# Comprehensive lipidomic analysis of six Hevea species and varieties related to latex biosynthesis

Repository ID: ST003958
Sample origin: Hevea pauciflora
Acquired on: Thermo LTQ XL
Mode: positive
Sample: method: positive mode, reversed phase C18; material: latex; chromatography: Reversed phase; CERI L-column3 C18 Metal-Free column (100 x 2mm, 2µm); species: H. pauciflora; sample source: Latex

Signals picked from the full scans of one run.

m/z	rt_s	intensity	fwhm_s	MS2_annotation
637.5	1132	1.7e4	16
657.4	1132	1.3e4	16
664.5	1132	9.9e3	12
687.5	1140	1.7e4	20
645.5	1149	1.6e5	21
667.5	1149	1.1e5	21
683.5	1149	4.0e4	21
690.6	1149	3.7e4	16
337.3	1149	2.6e4	12
427.3	1149	1.6e4	16
366.3	1149	8.7e3	12
587.5	1153	1.6e4	21
613.5	1165	4.5e4	27
311.3	1165	1.9e4	20
573.5	1165	1.4e4	24
629.4	1165	9.5e3	43
663.4	1176	2.7e5	15
664.4	1176	1.2e5	15
708.5	1176	1.0e5	15
969.6	1176	3.5e4	15
337.3	1180	6.8e4	19
313.3	1180	1.1e4	34
664.5	1184	2.8e6	11
607.4	1184	3.9e5	15
685.4	1184	3.2e5	19
1342.9	1184	3.1e5	11
680.5	1184	2.8e5	19
1371.0	1184	1.6e5	15
701.4	1184	1.2e5	19
639.5	1184	1.1e5	19
663.5	1184	4.1e4	15
663.5	1184	4.1e4	15
1326.9	1184	3.9e4	11
663.6	1184	3.7e4	11
663.6	1184	3.4e4	11
1348.9	1184	3.4e4	11
634.5	1184	3.1e4	19
663.6	1184	3.0e4	11
599.5	1184	2.8e4	19
655.5	1184	2.7e4	19
736.5	1184	2.5e4	19
617.5	1184	2.4e4	19
662.6	1184	1.9e4	19
1129.9	1184	1.6e4	23
737.5	1184	1.5e4	11
750.5	1184	1.1e4	15
1106.6	1184	1.1e4	19
708.4	1184	1.1e4	11
708.4	1184	1.0e4	11
495.2	1184	1.0e4	15
663.5	1187	5.1e6	15
708.5	1187	1.9e6	15
551.3	1187	6.4e4	15
694.5	1187	4.0e4	15
664.5	1187	2.0e4	19
335.3	1187	1.9e4	19
664.5	1187	1.7e4	15
736.5	1187	1.6e4	15
724.5	1187	1.1e4	19
663.5	1191	3.1e6	12
664.5	1191	1.5e6	12
708.5	1191	1.2e6	12
643.5	1199	1.9e4	16
621.5	1203	2.0e4	16
659.5	1203	1.0e4	16
647.5	1208	1.3e5	16
669.5	1208	1.1e5	16
685.5	1208	4.6e4	16
692.6	1208	3.6e4	16
291.2	1208	3.6e4	24
365.3	1208	2.0e4	16
589.5	1212	2.5e4	16
1060.8	1212	1.1e4	20
979.7	1212	9.1e3	20
1037.7	1216	1.1e4	20
339.3	1220	3.9e4	29
311.3	1220	3.1e4	20
605.5	1220	1.9e4	16
665.5	1224	5.7e4	20
575.5	1224	4.3e4	16
615.5	1232	1.5e5	25
313.3	1232	6.6e4	16
631.5	1232	4.1e4	25
610.5	1232	3.7e4	16
638.6	1232	2.6e4	21
641.5	1236	3.0e5	25
337.3	1236	1.6e5	20	C21H37O3+
636.6	1236	8.7e4	16
263.2	1236	1.9e4	20
339.3	1240	1.4e5	16
601.5	1240	1.0e5	16
657.5	1240	8.1e4	16
664.6	1240	6.4e4	16
619.5	1240	2.0e4	29
371.1	1248	8.9e3	112
341.3	1257	1.9e4	12
792.2	1257	1.1e4	124
565.6	1257	1.0e4	17
335.3	1261	1.7e4	17
682.6	1265	2.1e4	21
866.7	1269	3.0e4	21
844.7	1269	2.9e4	16
671.5	1273	4.2e4	16
979.7	1277	1.1e5	20
649.5	1277	5.9e4	16
687.5	1277	2.6e4	16
1042.8	1277	2.4e4	20
291.2	1277	2.1e4	16
694.6	1277	1.8e4	16
1014.8	1277	1.1e4	20
1019.7	1277	1.0e4	33
1024.8	1281	3.3e4	16
996.7	1281	9.0e3	20
640.6	1285	1.5e4	12
617.5	1289	1.3e5	16
577.5	1289	4.5e4	21
633.5	1289	3.0e4	16
311.3	1289	2.7e4	21
612.6	1289	2.2e4	16
313.3	1289	2.1e4	20
808.7	1289	9.2e3	16
339.3	1294	1.6e5	16
848.7	1294	1.8e4	16
826.7	1294	8.8e3	16
643.5	1298	2.6e5	21
475.4	1298	1.1e4	21
666.6	1302	7.2e4	25
341.3	1306	1.4e5	16
337.3	1306	1.4e5	16	C21H37O3+
603.5	1306	1.2e5	29
638.6	1306	1.0e5	21
659.5	1306	9.6e4	29
961.7	1306	2.7e4	25
263.2	1306	1.4e4	12
669.5	1310	1.6e4	16
591.4	1322	9.4e3	12
673.6	1326	2.9e4	12
778.7	1330	3.0e4	16
750.6	1330	2.6e4	16
887.6	1330	1.8e4	16
910.7	1330	1.4e4	16
682.6	1330	1.0e4	12
859.6	1334	2.1e4	16
854.7	1334	1.7e4	20
882.7	1334	1.0e4	24
872.7	1334	9.6e3	24
883.3	1334	9.1e3	102
894.7	1334	8.7e3	16
889.7	1347	1.4e5	21
912.7	1347	8.9e4	21
867.7	1347	6.7e4	21
905.6	1347	5.3e4	21
884.7	1347	4.3e4	21
784.7	1347	1.1e4	21
453.3	1347	9.7e3	24
677.6	1347	9.1e3	20
397.4	1351	2.6e4	21
570.4	1351	2.2e4	16
812.7	1351	1.0e4	25
809.6	1351	1.0e4	12
341.3	1355	5.8e4	21
942.8	1355	3.2e4	16
645.5	1359	1.5e5	16
605.5	1359	5.8e4	21
640.6	1359	4.7e4	16
661.5	1359	4.6e4	16
970.8	1359	3.3e4	16
684.6	1359	1.8e4	33
669.6	1359	1.7e4	16
859.6	1359	1.5e4	16
340.3	1359	1.4e4	16
835.6	1363	2.5e4	33
830.7	1363	1.9e4	21
851.6	1363	8.9e3	21
1038.8	1367	1.5e4	16
1066.8	1367	1.5e4	16
1021.7	1367	9.3e3	16
1142.8	1371	1.5e4	12
666.6	1371	1.3e4	21
694.6	1371	1.3e4	21
687.5	1371	1.2e4	25
1010.5	1371	1.1e4	260
861.7	1375	1.2e5	21
856.7	1375	8.6e4	21
884.7	1375	6.8e4	21
877.6	1375	3.9e4	21
671.6	1375	3.1e4	21
369.3	1375	1.5e4	21
631.6	1375	1.4e4	21
337.3	1375	9.4e3	16
647.4	1396	1.4e5	16
648.5	1404	1.0e5	5
648.3	1404	2.2e4	13
647.5	1405	1.6e7	7
403.2	1405	3.5e4	17
647.2	1405	3.4e4	13
647.2	1405	3.3e4	13
591.4	1405	3.2e4	13
1129.9	1405	2.8e4	17
647.8	1405	2.6e4	10
647.8	1405	2.4e4	10
647.1	1405	2.3e4	13
648.7	1405	2.3e4	10
647.2	1405	2.2e4	13
648.1	1405	2.0e4	13
648.2	1405	2.0e4	13
647.9	1405	2.0e4	13
501.3	1405	2.0e4	13
1106.6	1405	1.9e4	21
646.9	1405	1.8e4	13
647.0	1405	1.7e4	17
647.1	1405	1.7e4	13
647.0	1405	1.7e4	13
697.2	1405	1.3e4	187
646.7	1405	9.8e3	9
646.8	1405	9.7e3	9
1259.6	1405	9.5e3	33
647.5	1406	1.5e7	6
648.5	1406	6.9e6	6
347.2	1406	4.8e4	13
647.2	1406	3.5e4	13
355.2	1406	3.4e4	9
647.2	1406	2.9e4	13
647.8	1406	2.6e4	10
647.1	1406	2.5e4	13
647.0	1406	2.1e4	13
648.0	1406	2.1e4	9
647.1	1406	2.0e4	13
648.0	1406	2.0e4	9
239.1	1406	1.9e4	17
441.3	1406	1.8e4	17
459.3	1406	1.7e4	17
647.0	1406	1.6e4	9
647.0	1406	1.5e4	13
646.8	1406	1.4e4	9
646.9	1406	1.4e4	13
646.9	1406	1.3e4	13
291.1	1406	1.2e4	16
1146.6	1406	1.1e4	9
646.8	1406	1.1e4	9
1003.3	1406	9.4e3	102
647.5	1407	1.5e7	13
648.5	1407	5.1e4	14
647.8	1407	2.7e4	12
647.8	1407	2.6e4	10
647.1	1407	2.3e4	13
646.9	1407	1.7e4	13
814.7	1407	1.6e4	12
646.9	1407	1.2e4	13
371.1	1407	1.0e4	45
646.7	1407	9.9e3	9
646.8	1407	9.8e3	9
646.7	1407	9.5e3	13
647.5	1409	1.3e7	12
648.5	1409	6.6e6	12
647.7	1409	4.4e4	17
647.7	1409	4.2e4	17
647.7	1409	3.9e4	17
647.7	1409	3.7e4	17
647.7	1409	3.6e4	17
647.7	1409	3.6e4	17
663.5	1409	3.3e4	37	C42H64O4P+
647.8	1409	3.2e4	17
647.8	1409	3.1e4	17
994.8	1409	1.6e4	14
708.5	1409	1.0e4	49
647.5	1413	7.2e6	14	C42H64O3P+
837.7	1413	1.0e5	14
832.7	1413	7.1e4	14
968.8	1413	4.0e4	12
853.6	1413	2.2e4	16
941.7	1413	1.7e4	12
940.7	1413	1.7e4	17
808.2	1413	1.2e4	58
923.7	1413	1.0e4	16
647.5	1417	3.4e6	15	C42H64O3P+
863.7	1417	1.6e5	24
858.7	1417	1.3e5	19
879.6	1417	5.4e4	24
397.4	1417	5.2e4	14
886.7	1421	9.7e4	24
908.7	1421	7.4e4	15
952.7	1421	7.4e4	15
818.7	1421	6.6e4	11
847.7	1421	3.0e4	11
945.6	1421	1.8e4	11
924.7	1421	1.8e4	15
673.6	1421	1.7e4	11
980.3	1425	1.7e4	15
1116.8	1433	1.4e4	16
884.7	1437	1.8e4	16
1121.8	1437	1.0e4	16
782.7	1437	9.8e3	16
1064.9	1437	9.4e3	12
699.6	1441	7.0e4	20
1010.8	1441	9.1e3	16
807.2	1445	1.7e4	215
701.6	1449	2.5e4	21
791.2	1457	2.6e4	108
879.6	1457	1.4e4	17
884.3	1457	9.1e3	92
906.7	1461	1.7e4	21
1088.8	1461	1.2e4	16
981.8	1466	3.4e5	16
952.7	1466	1.8e5	16
865.7	1470	1.8e5	19
888.8	1470	1.0e5	19
881.7	1470	4.5e4	27
935.7	1473	6.1e6	11
980.8	1473	2.9e6	15
952.7	1473	1.6e6	11
957.7	1473	1.1e6	15
973.7	1473	6.1e5	19
938.7	1473	3.2e5	15
860.7	1473	2.1e5	19
291.2	1473	1.8e5	11
627.5	1473	1.4e5	15
966.7	1473	9.5e4	19
655.5	1473	8.0e4	15
397.4	1473	5.4e4	15
263.2	1473	4.2e4	15
1042.7	1473	4.0e4	15
979.7	1473	3.9e4	19
1008.7	1473	3.5e4	15
1015.6	1473	2.6e4	15
936.0	1473	2.2e4	11
935.9	1473	2.0e4	11
993.7	1473	1.8e4	19
936.0	1473	1.7e4	11
233.9	1473	1.5e4	23
935.4	1473	1.4e4	15
935.4	1473	1.4e4	15
935.4	1473	1.2e4	15
935.3	1473	9.7e3	15
245.2	1473	9.7e3	19
1038.8	1477	2.9e4	11
1010.5	1477	1.4e4	64
1146.6	1477	8.7e3	19
718.6	1481	1.2e5	15
690.6	1481	1.1e5	15
673.6	1481	5.2e4	12
413.3	1481	3.8e4	12
695.5	1481	1.9e4	16
453.3	1481	1.6e4	12
935.7	1485	1.0e6	16
953.7	1485	1.5e5	36
893.7	1485	9.0e3	23
881.7	1489	3.7e4	16
926.7	1489	2.6e4	20
999.7	1489	1.1e4	20
949.7	1493	1.6e5	24
961.7	1493	6.4e4	24
1006.8	1493	4.2e4	28
1258.6	1493	9.3e3	28
715.2	1497	1.7e4	104
429.1	1497	9.3e3	60
907.7	1501	2.4e5	16
886.8	1501	6.5e4	20
924.7	1501	5.2e4	20
929.7	1501	4.2e4	16
914.8	1501	4.0e4	16
945.7	1501	2.9e4	16
1130.3	1501	2.7e4	16
883.3	1501	1.5e4	92
810.7	1501	9.9e3	20
792.2	1505	1.7e4	220
1095.8	1505	1.3e4	16
1003.3	1505	1.1e4	80
1090.8	1509	1.6e4	20
980.7	1513	1.6e6	15
933.7	1513	3.2e5	15
963.7	1520	7.0e7	13
964.7	1520	4.7e7	13
980.8	1520	2.3e7	17
1008.8	1520	1.4e7	13
1009.8	1520	9.3e6	13
985.7	1520	4.1e6	20
291.2	1520	2.4e6	16
655.5	1520	2.2e6	16
1001.7	1520	1.9e6	20
994.8	1520	6.0e5	20
964.5	1520	3.1e5	16
964.5	1520	3.0e5	16
963.5	1520	2.6e5	16
964.4	1520	2.5e5	16
964.1	1520	2.4e5	13
964.3	1520	2.4e5	16
240.9	1520	2.3e5	16
1021.8	1520	1.6e5	16
1036.8	1520	1.3e5	20
1007.8	1520	1.1e5	16
963.2	1520	1.0e5	16
673.5	1520	1.0e5	14
1106.6	1520	1.0e5	20
963.2	1520	8.3e4	16
963.1	1520	7.1e4	16
963.7	1523	6.5e7	10
964.7	1523	4.2e7	10
980.8	1523	2.2e7	13
1008.8	1523	1.2e7	20
